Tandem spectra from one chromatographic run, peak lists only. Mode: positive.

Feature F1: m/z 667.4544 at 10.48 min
mass/charge: 667.458,648.115,648.448,648.784,649.116,226.954,123.042,158.964,255.122,209.081,197.079,193.084,137.058,181.084,211.096,634.425,664.139,237.109
height: 999,55,50,39,20,12,11,10,8,8,7,7,7,7,6,6,6,6

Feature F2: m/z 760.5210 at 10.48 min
mass/charge: 760.521,759.001,748.497,226.953,726.230,747.996,711.824,726.486,748.247,725.982
height: 999,26,10,8,7,7,7,6,6,6

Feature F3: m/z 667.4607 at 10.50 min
mass/charge: 667.462,648.450,648.115,123.044,649.118,648.787,226.953,209.083
height: 999,24,20,14,8,8,7,6

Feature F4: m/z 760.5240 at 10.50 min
mass/charge: 760.524,759.007,757.531,726.241,725.984
height: 999,11,6,5,5

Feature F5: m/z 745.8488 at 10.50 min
mass/charge: 745.849,726.235,726.489,726.742,725.989,697.149,697.488,696.813,726.989,715.228,137.059,743.626,181.086
height: 999,39,30,23,16,15,13,13,10,7,6,6,6

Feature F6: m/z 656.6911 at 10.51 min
mass/charge: 656.691,123.043,467.317,438.296,409.273,255.123,197.079,496.336,195.101,295.156,380.250,467.817,209.079,447.299,329.164,389.258,237.109,193.087
height: 999,62,43,42,41,38,34,32,29,29,27,26,26,26,25,25,25,24

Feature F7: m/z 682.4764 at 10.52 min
mass/charge: 682.476,678.959,667.699,679.464,667.452,679.209,667.951,668.200,678.710,645.688,645.939,123.044
height: 999,25,20,15,13,13,10,8,8,7,6,6

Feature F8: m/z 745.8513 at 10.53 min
mass/charge: 745.851,726.490,726.237,726.740,725.985,726.988,715.225,697.155,697.484,715.482,197.082,696.823
height: 999,26,19,14,13,8,7,6,6,5,5,5

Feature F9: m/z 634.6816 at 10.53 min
mass/charge: 634.680,226.956,329.163,123.043,197.080,181.086,158.967,235.134,631.583,255.125,195.101,237.114,631.173,631.422,177.093,253.149,345.162,137.060
height: 999,77,66,46,45,32,29,26,26,26,25,23,21,21,19,19,19,18

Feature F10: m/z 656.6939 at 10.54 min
mass/charge: 656.693,438.297,409.274,467.318,496.340,123.043,380.252,525.360,467.817,137.060,447.301,389.258,351.231,237.114,623.426,181.086,645.438,621.423
height: 999,102,98,82,79,73,62,60,56,50,47,44,44,44,43,41,39,37

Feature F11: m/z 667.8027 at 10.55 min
mass/charge: 667.802,667.467,668.136,667.702,667.131,667.954,666.795
height: 999,938,642,33,29,28,27

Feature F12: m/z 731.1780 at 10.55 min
mass/charge: 731.177,715.233,715.484,714.982,682.479,682.812,715.734,682.143,715.984,683.145,693.473,728.515,226.956,727.626,729.647
height: 999,49,27,24,19,17,16,10,8,8,6,6,5,5,5

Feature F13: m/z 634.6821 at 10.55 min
mass/charge: 634.681,123.043,226.957,329.165,158.968,631.580,255.126,181.087,209.082,195.102,569.398,90.978,197.082,325.169,330.171,295.125,313.165,632.580
height: 999,71,70,68,47,34,30,29,28,27,23,22,19,18,17,16,15,15

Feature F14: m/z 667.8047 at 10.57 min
mass/charge: 667.804,667.470,668.139,667.706,667.954,667.133,666.798
height: 999,922,667,22,19,14,13

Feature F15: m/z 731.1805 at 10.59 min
mass/charge: 731.179,715.485,715.239,714.984,715.740,682.815,667.467,181.087,693.217,682.475
height: 999,20,19,14,10,9,6,6,5,5

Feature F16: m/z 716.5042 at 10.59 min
mass/charge: 716.503,714.985,667.806,668.138,704.229,667.470,704.481,703.979,123.044,668.473,704.730,681.967,682.467,668.805,255.127,713.623,682.218,137.060
height: 999,77,43,35,33,21,21,18,11,11,9,9,9,7,7,7,7,6

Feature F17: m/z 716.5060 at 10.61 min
mass/charge: 716.507,714.988,667.808,668.142,667.473,668.472,704.231,703.982,704.483,682.470,682.221,668.807,713.617,681.969,704.729
height: 999,52,28,25,17,13,13,13,11,11,11,8,7,7,6

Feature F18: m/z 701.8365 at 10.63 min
mass/charge: 701.836,682.222,682.476,681.969,682.724,682.154,226.958,682.977,123.045,699.637,699.603,682.826,698.668,699.989,197.086,329.170,137.061,255.130
height: 999,130,123,95,71,45,34,27,26,22,20,18,16,15,14,13,13,11

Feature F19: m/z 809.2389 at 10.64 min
mass/charge: 809.239,806.805,773.783,765.213,807.056,730.851,226.958,123.046,731.193,760.533,807.568,761.202,181.088
height: 999,9,8,7,7,7,6,6,6,6,5,5,5

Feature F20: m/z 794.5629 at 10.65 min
mass/charge: 794.563,745.865,746.194,745.529,716.508,773.782,226.959,774.038,774.279,763.032
height: 999,13,10,8,8,7,6,6,5,5

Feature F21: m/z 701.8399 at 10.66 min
mass/charge: 701.840,682.476,682.226,681.977,682.728,226.959,682.977,670.971,682.158,671.223,699.629,123.045,699.505,698.678,700.235,699.994,197.088,682.823
height: 999,76,76,50,42,26,19,17,15,14,14,14,11,10,9,8,8,8

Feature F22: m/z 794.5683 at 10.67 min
mass/charge: 794.568,774.290,226.958,745.864,123.048,773.793,774.036,762.776
height: 999,8,6,6,6,5,5,5

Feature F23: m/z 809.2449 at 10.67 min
mass/charge: 809.245,765.215,764.883,765.552,123.045,773.788
height: 999,16,14,13,9,5

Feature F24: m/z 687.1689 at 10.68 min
mass/charge: 687.168,667.486,671.223,667.819,671.475,670.971,668.155,671.724,685.467,668.489,685.604,671.975,123.047,181.091,329.170,195.109,237.121,255.132
height: 999,88,84,78,58,50,48,37,27,23,15,14,11,10,10,9,9,8

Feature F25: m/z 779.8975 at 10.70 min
mass/charge: 779.897,731.195,763.036,762.785,762.530,730.862,731.531,123.047,740.768
height: 999,10,10,10,7,6,6,6,6

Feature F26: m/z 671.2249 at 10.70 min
mass/charge: 667.819,668.154,671.224,668.488,667.484,668.822,669.609,669.153,669.492,123.047
height: 999,773,554,396,219,152,57,46,42,39

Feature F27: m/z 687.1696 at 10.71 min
mass/charge: 687.169,671.226,671.478,670.975,667.485,685.473,667.823,671.726,685.610,329.171,668.160,181.091,671.980,137.065,685.395
height: 999,38,37,25,20,16,14,14,10,7,6,6,6,5,5

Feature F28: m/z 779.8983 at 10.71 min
mass/charge: 779.898,763.041,731.196,762.781,123.048,729.764
height: 999,6,5,5,5,5

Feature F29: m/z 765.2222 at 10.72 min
mass/charge: 765.222,762.784,763.038,762.536,763.290,716.520,752.025,716.190,716.857,751.780,729.764,763.536,717.188,752.276,730.265,730.011,751.532,226.962
height: 999,36,30,21,19,19,14,13,11,11,10,10,10,6,5,5,5,5

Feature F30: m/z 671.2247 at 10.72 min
mass/charge: 671.225,667.821,668.156,668.487,667.486,668.823,669.609,181.092,659.968,197.088,669.159,123.047,329.174,669.494,195.108,237.120,669.379,137.064
height: 999,865,704,310,194,135,78,54,44,43,42,40,39,33,32,32,31,29

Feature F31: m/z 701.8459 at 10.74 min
mass/charge: 701.845,682.483,682.233,226.962,681.983,123.047,682.736,699.631
height: 999,16,14,11,9,9,7,6

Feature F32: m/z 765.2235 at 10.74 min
mass/charge: 765.223,762.787,763.037,762.540,730.019,752.029,763.536,763.295,751.780,716.522,729.768,751.526
height: 999,22,16,9,9,9,8,8,6,6,6,6

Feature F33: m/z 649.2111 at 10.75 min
mass/charge: 649.212,255.134,647.477,237.121,123.047,195.108,329.174,197.088,181.091,137.063,253.153,179.075,637.949,193.091,647.360,311.159,209.090,647.531
height: 999,37,28,28,27,24,24,20,18,17,16,16,15,15,15,14,14,14

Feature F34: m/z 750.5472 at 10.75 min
mass/charge: 750.546,701.846,702.180,701.514,730.018,730.265,702.510,718.755,731.194,730.519,729.768,719.004,686.835,730.863,197.088,123.048,226.962,702.846
height: 999,31,29,21,19,14,11,11,8,8,8,8,8,8,6,6,5,5

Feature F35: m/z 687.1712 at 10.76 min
mass/charge: 687.171,685.483,671.227,671.477,670.976
height: 999,11,10,8,7

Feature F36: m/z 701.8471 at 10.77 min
mass/charge: 701.847,226.963,682.232,682.485,681.978,123.048,699.666,699.516,682.730,698.685,685.734,687.175
height: 999,14,14,11,10,9,9,8,7,6,5,5

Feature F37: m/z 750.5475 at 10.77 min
mass/charge: 750.548,701.846,701.514,702.182,730.016,730.270,719.006,718.762,730.515,729.761
height: 999,20,18,16,15,9,6,6,6,6

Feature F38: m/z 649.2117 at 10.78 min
mass/charge: 649.212,123.047,329.174,255.135,197.086,137.063,647.474,226.963,181.091,195.107,251.135,237.125,341.179,183.070,153.058,221.124,311.161,223.104
height: 999,44,41,36,36,31,26,24,23,21,21,20,19,18,18,16,15,14

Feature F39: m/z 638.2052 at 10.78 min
mass/charge: 638.205,226.962,123.047,137.064,181.092,197.088,255.134,195.110,329.175,237.120,158.971,267.131,209.084,223.103,341.173,295.165,163.081,323.161
height: 999,61,60,36,34,33,28,26,26,26,25,23,22,20,20,20,18,17

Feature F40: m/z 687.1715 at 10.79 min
mass/charge: 687.171,685.484,670.975,671.228
height: 999,16,7,7

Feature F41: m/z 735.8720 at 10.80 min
mass/charge: 735.872,687.173,687.504,686.840,718.759,718.507,719.010,687.836,719.260,688.172,716.523,226.964,716.184,719.514,123.048,197.088,255.134,719.768
height: 999,83,60,40,39,36,34,25,19,12,11,10,9,9,8,6,6,5

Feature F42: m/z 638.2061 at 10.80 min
mass/charge: 638.206,226.963,123.049,329.173,237.121,197.089,195.109,137.064,158.972,295.166,223.106,313.178,251.138,635.450,279.138,255.131,200.962,635.416
height: 999,63,57,37,35,33,30,30,28,26,23,20,19,19,18,17,16,16

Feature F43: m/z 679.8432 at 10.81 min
mass/charge: 409.286,467.333,438.309,380.265,496.359,660.471,660.223,447.316,389.271,525.376,659.969,554.398,505.362,660.723,117.096,438.812,496.854,409.790
height: 999,897,786,778,723,695,671,613,496,416,398,396,386,361,353,346,338,330

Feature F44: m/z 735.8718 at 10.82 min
mass/charge: 735.871,687.170,687.505,718.760,719.010,686.837,718.510,687.838,719.261,226.963,696.742,696.995,719.514
height: 999,37,37,27,23,22,18,17,14,9,6,6,5

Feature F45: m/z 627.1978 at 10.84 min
mass/charge: 627.196,123.048,209.090,137.064,181.093,237.122,325.178,197.088,255.134,269.148,195.107,329.174,625.347,624.071,193.094,179.076,226.963,183.072
height: 999,96,59,45,43,42,40,34,33,32,32,30,30,30,26,26,26,25

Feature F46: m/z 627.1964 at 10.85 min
mass/charge: 627.196,123.047,137.063,181.091,329.173,195.109,223.104,237.120,193.094,226.963,197.087,255.129,209.090,625.433,211.104,132.993,267.132,625.362
height: 999,99,63,43,42,41,41,39,37,37,37,35,32,30,30,30,29,28

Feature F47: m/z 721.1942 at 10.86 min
mass/charge: 721.194,718.758,719.007,718.507,719.259,719.510,707.748,708.002,701.845,707.496,701.514,685.985,685.735,685.483,708.247,708.505,702.182,226.961
height: 999,168,116,101,93,53,49,41,30,28,28,21,20,19,16,13,11,8

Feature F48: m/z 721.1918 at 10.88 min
mass/charge: 721.192,718.756,719.007,718.506,719.257,707.747,719.508,707.998,685.480,685.732,707.498,708.251,701.511,685.987,123.047,701.842,686.240,197.087
height: 999,104,80,51,42,31,26,21,20,18,17,15,14,13,9,8,8,7

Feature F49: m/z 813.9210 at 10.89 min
mass/charge: 813.922,765.220,123.047,769.889,777.297,777.044,197.087,810.571,181.089,226.963,735.865
height: 999,8,8,6,6,6,6,6,6,5,5

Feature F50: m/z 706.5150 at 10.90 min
mass/charge: 706.514,686.834,687.168,687.499,685.983,686.233,687.837,674.726,685.733,226.961,123.046,329.172,686.485,674.973,255.131,686.737,137.064,197.088
height: 999,74,67,36,33,23,18,14,13,11,9,9,8,8,7,6,5,5

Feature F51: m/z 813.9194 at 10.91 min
mass/charge: 813.920,769.893,123.047,770.222,769.565,181.092,798.903,811.734
height: 999,10,9,8,8,7,6,6

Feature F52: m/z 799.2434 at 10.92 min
mass/charge: 799.243,750.539,795.590,750.877,123.047,226.961,796.582,766.294,181.091,735.861,784.561
height: 999,10,9,8,7,7,6,6,6,6,5

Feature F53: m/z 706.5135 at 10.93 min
mass/charge: 706.513,686.831,687.165,685.984,686.236,687.500,686.484,226.962,674.729,674.979,687.838,685.732
height: 999,24,23,19,15,10,9,8,7,7,5,5

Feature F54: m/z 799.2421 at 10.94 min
mass/charge: 799.243,123.047,795.571,226.959,721.186,797.714,137.064
height: 999,10,8,7,6,6,5

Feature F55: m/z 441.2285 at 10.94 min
mass/charge: 123.047,181.090,193.092,237.120,439.250,197.087,209.086,137.063,195.105,255.130,223.102,177.098,311.158,235.142,251.136,183.070,221.125,179.077
height: 999,555,439,404,332,326,322,293,265,265,232,223,216,211,192,188,188,185

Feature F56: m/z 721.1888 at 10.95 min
mass/charge: 721.188,685.467,718.751,719.003,718.499,719.254,719.511,685.729,685.982,707.746,707.493,123.046
height: 999,45,24,18,13,10,7,7,6,6,6,5

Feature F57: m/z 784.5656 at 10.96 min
mass/charge: 784.564,766.286,735.862,766.534,735.529,736.199,766.782,766.033,706.513,736.532,706.843,706.173,123.047
height: 999,13,12,12,10,9,6,6,6,6,5,5,5

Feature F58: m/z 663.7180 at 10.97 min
mass/charge: 663.717,495.289,551.352,607.414,496.291,439.220,552.356,123.047,255.133,197.085,608.421,158.970,329.173,181.093,311.157,660.209,137.061,237.120
height: 999,207,154,79,76,75,57,48,43,37,35,27,27,26,23,21,20,19

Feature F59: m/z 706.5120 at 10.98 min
mass/charge: 706.512,685.981
height: 999,7

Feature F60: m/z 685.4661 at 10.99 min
mass/charge: 685.465,683.627
height: 999,6

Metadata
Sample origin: Mus musculus
Mass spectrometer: maXis
Preparation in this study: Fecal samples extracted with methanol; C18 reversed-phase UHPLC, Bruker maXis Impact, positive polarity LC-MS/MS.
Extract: methanol
Method: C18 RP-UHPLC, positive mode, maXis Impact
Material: feces
Title: SEED Mouse Fecal
Tags: mouse, fecal, SEED
MassIVE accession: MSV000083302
